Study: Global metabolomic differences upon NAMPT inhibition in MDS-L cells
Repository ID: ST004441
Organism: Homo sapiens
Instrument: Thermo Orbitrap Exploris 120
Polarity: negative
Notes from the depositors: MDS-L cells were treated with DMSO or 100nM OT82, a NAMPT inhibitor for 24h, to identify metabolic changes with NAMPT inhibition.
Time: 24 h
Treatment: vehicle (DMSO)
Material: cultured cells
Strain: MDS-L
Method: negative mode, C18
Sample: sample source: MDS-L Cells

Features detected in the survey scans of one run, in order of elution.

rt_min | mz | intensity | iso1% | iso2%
0.86 | 616.944 | 1.3e5 | - | -
0.86 | 418.974 | 1.2e5 | - | -
0.86 | 524.938 | 1.0e5 | - | -
0.86 | 648.926 | 8.0e4 | - | -
0.86 | 426.982 | 7.5e4 | - | -
0.86 | 347.020 | 6.5e4 | - | -
0.86 | 652.926 | 5.9e4 | - | -
0.86 | 548.957 | 2.3e5 | - | -
0.86 | 428.977 | 2.3e5 | - | -
0.86 | 647.943 | 1.0e5 | - | -
0.86 | 544.941 | 8.9e4 | - | -
0.86 | 532.926 | 8.2e4 | - | -
0.86 | 332.003 | 8.1e4 | - | -
0.86 | 504.952 | 7.9e4 | - | -
0.86 | 458.967 | 7.8e4 | - | -
0.86 | 656.913 | 7.5e4 | - | -
0.86 | 736.924 | 7.1e4 | - | -
0.86 | 374.969 | 6.7e4 | - | -
0.86 | 551.953 | 6.2e4 | - | -
0.87 | 386.943 | 2.4e5 | - | -
0.87 | 142.975 | 2.2e5 | - | -
0.87 | 185.043 | 2.1e5 | - | -
0.87 | 536.933 | 1.3e5 | - | -
0.87 | 298.932 | 1.2e5 | - | -
0.87 | 614.928 | 1.2e5 | - | -
0.87 | 696.932 | 1.1e5 | - | -
0.87 | 173.104 | 1.1e5 | - | -
0.87 | 384.951 | 9.8e4 | - | -
0.87 | 590.942 | 9.7e4 | - | -
0.87 | 682.916 | 8.0e4 | - | -
0.87 | 114.980 | 7.2e4 | - | -
0.87 | 552.907 | 6.7e4 | - | -
0.87 | 139.038 | 6.3e4 | - | -
0.87 | 450.980 | 3.8e5 | 10 | -
0.87 | 344.958 | 2.9e5 | - | -
0.87 | 584.939 | 1.3e5 | - | -
0.87 | 508.939 | 8.7e4 | - | -
0.87 | 426.935 | 7.5e4 | - | -
0.87 | 524.913 | 5.8e4 | - | -
0.87 | 494.923 | 5.2e4 | - | -
0.87 | 470.943 | 4.5e4 | - | -
0.87 | 634.910 | 4.2e4 | - | -
0.88 | 518.967 | 2.1e5 | - | -
0.88 | 436.964 | 1.9e5 | - | -
0.88 | 346.974 | 1.7e5 | - | -
0.88 | 516.952 | 1.5e5 | - | -
0.88 | 466.954 | 1.4e5 | - | -
0.88 | 382.956 | 1.1e5 | - | -
0.88 | 330.943 | 9.8e4 | - | -
0.88 | 402.917 | 8.0e4 | - | -
0.88 | 534.941 | 7.7e4 | - | -
0.88 | 600.912 | 7.6e4 | - | -
0.88 | 586.955 | 6.7e4 | - | -
0.88 | 385.964 | 3.7e4 | - | -
0.88 | 314.969 | 3.7e5 | 12 | -
0.88 | 368.977 | 3.3e5 | - | -
0.88 | 262.955 | 2.9e5 | - | -
0.88 | 352.945 | 1.6e5 | - | -
0.88 | 434.948 | 1.3e5 | - | -
0.88 | 104.954 | 1.1e5 | - | -
0.88 | 412.946 | 1.0e5 | - | -
0.88 | 302.948 | 1.0e5 | - | -
0.88 | 372.927 | 9.9e4 | - | -
0.88 | 454.930 | 9.0e4 | - | -
0.88 | 452.938 | 8.1e4 | - | -
0.88 | 502.936 | 7.6e4 | - | -
0.88 | 71.014 | 7.5e4 | - | -
0.88 | 322.968 | 6.6e4 | - | -
0.88 | 492.907 | 6.0e4 | - | -
0.88 | 340.945 | 4.1e4 | - | -
0.88 | 68.002 | 3.8e4 | - | -
0.88 | 542.928 | 3.6e4 | - | -
0.88 | 118.016 | 3.6e4 | - | -
0.88 | 354.961 | 1.6e5 | - | -
0.88 | 134.047 | 5.5e4 | - | -
0.88 | 388.958 | 5.1e4 | - | -
0.88 | 576.926 | 5.0e4 | - | -
0.88 | 470.904 | 4.6e4 | - | -
0.88 | 467.967 | 3.2e4 | - | -
0.88 | 428.894 | 3.1e4 | - | -
0.88 | 334.086 | 2.8e4 | - | -
0.89 | 304.940 | 1.5e5 | - | -
0.89 | 317.977 | 1.3e5 | - | -
0.89 | 248.939 | 9.7e4 | - | -
0.89 | 420.933 | 7.4e4 | - | -
0.89 | 310.935 | 6.4e4 | - | -
0.89 | 338.930 | 6.4e4 | - | -
0.89 | 340.916 | 5.4e4 | - | -
0.89 | 244.963 | 4.6e4 | - | -
0.89 | 422.949 | 4.5e4 | - | -
0.89 | 436.907 | 3.9e4 | - | -
0.89 | 146.962 | 3.6e4 | - | -
0.89 | 422.920 | 3.6e4 | - | -
0.89 | 570.924 | 3.4e4 | - | -
0.89 | 256.927 | 3.2e4 | - | -
0.89 | 178.934 | 3.0e4 | - | -
0.89 | 330.917 | 2.8e4 | - | -
0.89 | 180.067 | 1.3e5 | - | -
0.89 | 94.981 | 1.2e5 | - | -
0.89 | 182.989 | 1.2e5 | - | -
0.89 | 220.945 | 1.2e5 | - | -
0.89 | 300.953 | 9.6e4 | - | -
0.89 | 258.913 | 9.2e4 | - | -
0.89 | 368.919 | 6.6e4 | - | -
0.89 | 208.935 | 6.4e4 | - | -
0.89 | 218.950 | 5.8e4 | - | -
0.89 | 370.935 | 5.1e4 | - | -
0.89 | 392.938 | 4.7e4 | - | -
0.89 | 172.958 | 4.6e4 | - | -
0.89 | 306.937 | 4.3e4 | - | -
0.89 | 378.922 | 3.0e4 | - | -
0.89 | 244.906 | 3.0e4 | - | -
0.89 | 418.932 | 2.9e4 | - | -
0.90 | 164.978 | 7.2e4 | - | -
0.90 | 294.094 | 6.1e4 | - | -
0.90 | 170.080 | 5.9e4 | - | -
0.90 | 320.914 | 5.8e4 | - | -
0.90 | 152.978 | 4.4e4 | - | -
0.90 | 215.033 | 3.3e4 | - | -
0.90 | 198.075 | 8.2e4 | - | -
0.90 | 224.934 | 6.3e4 | - | -
0.90 | 252.083 | 5.2e4 | - | -
0.90 | 206.929 | 3.6e4 | - | -
0.90 | 384.966 | 3.5e4 | - | -
0.90 | 158.962 | 3.3e4 | - | -
0.90 | 248.914 | 2.8e4 | - | -
0.91 | 222.937 | 1.8e5 | - | -
0.91 | 272.958 | 1.3e5 | - | -
0.91 | 190.955 | 1.1e5 | - | -
0.91 | 118.952 | 7.8e4 | - | -
0.91 | 410.904 | 4.7e4 | - | -
0.91 | 188.046 | 4.3e4 | - | -
0.91 | 288.932 | 4.0e4 | - | -
0.91 | 160.936 | 3.6e4 | - | -
0.91 | 198.892 | 2.8e4 | - | -
0.91 | 162.960 | 1.3e5 | - | -
0.91 | 94.925 | 1.3e5 | - | -
0.91 | 228.932 | 6.7e4 | - | -
0.91 | 176.984 | 6.7e4 | - | -
0.91 | 240.947 | 6.1e4 | - | -
0.91 | 376.907 | 3.1e4 | - | -
0.92 | 74.962 | 1.5e5 | - | -
0.92 | 262.929 | 8.6e4 | - | -
0.92 | 290.924 | 6.7e4 | - | -
0.92 | 344.932 | 6.3e4 | - | -
0.92 | 216.928 | 5.7e4 | - | -
0.92 | 328.901 | 3.9e4 | - | -
0.92 | 180.952 | 3.4e4 | - | -
0.92 | 264.926 | 2.7e4 | - | -
0.92 | 270.942 | 1.3e5 | - | -
0.92 | 154.928 | 1.2e5 | - | -
0.92 | 286.916 | 5.6e4 | - | -
0.92 | 208.921 | 5.2e4 | - | -
0.92 | 204.913 | 3.7e4 | - | -
0.92 | 280.895 | 3.6e4 | - | -
0.92 | 98.974 | 3.2e4 | - | -
0.92 | 100.986 | 1.4e5 | - | -
0.92 | 180.926 | 9.0e4 | - | -
0.92 | 156.965 | 6.5e4 | - | -
0.92 | 136.962 | 6.2e4 | - | -
0.92 | 76.959 | 5.3e4 | - | -
0.92 | 188.939 | 3.8e4 | - | -
0.92 | 88.004 | 3.3e4 | - | -
0.93 | 121.030 | 1.1e5 | - | -
0.93 | 238.911 | 5.9e4 | - | -
0.96 | 87.020 | 4.0e4 | - | -
0.97 | 156.925 | 3.7e4 | - | -
0.97 | 147.959 | 1.5e5 | - | -
0.97 | 132.946 | 3.4e4 | - | -
0.98 | 94.925 | 1.5e5 | - | -
0.99 | 121.030 | 1.2e5 | - | -
0.99 | 176.984 | 3.9e4 | - | -
1.00 | 194.906 | 2.9e5 | - | -
1.00 | 135.895 | 5.0e4 | - | -
1.00 | 209.046 | 3.3e4 | - | -
1.01 | 98.967 | 2.8e4 | - | -
1.01 | 86.025 | 1.3e5 | - | -
1.01 | 92.928 | 2.1e5 | - | -
1.02 | 129.056 | 1.7e5 | 7 | -
1.02 | 95.025 | 7.0e4 | - | -
1.02 | 136.892 | 1.3e5 | - | -
1.02 | 121.030 | 9.4e4 | - | -
1.03 | 68.014 | 2.0e5 | - | -
1.03 | 96.960 | 1.1e5 | - | -
1.03 | 127.040 | 3.9e4 | - | -
1.03 | 107.025 | 2.8e4 | - | -
1.03 | 307.112 | 9.4e4 | - | -
1.03 | 156.895 | 2.7e4 | - | -
1.04 | 132.900 | 2.9e4 | - | -
1.05 | 132.946 | 2.8e4 | - | -
1.05 | 120.032 | 1.2e5 | - | -
1.05 | 127.040 | 3.1e4 | - | -
1.06 | 121.030 | 8.7e4 | - | -
1.06 | 195.906 | 4.2e4 | - | -
1.06 | 96.960 | 1.1e5 | - | -
1.06 | 109.041 | 7.4e4 | - | -
1.06 | 118.016 | 2.8e4 | - | -
1.06 | 117.929 | 1.1e5 | - | -
1.07 | 194.947 | 3.2e4 | - | -
1.08 | 109.041 | 7.9e4 | - | -
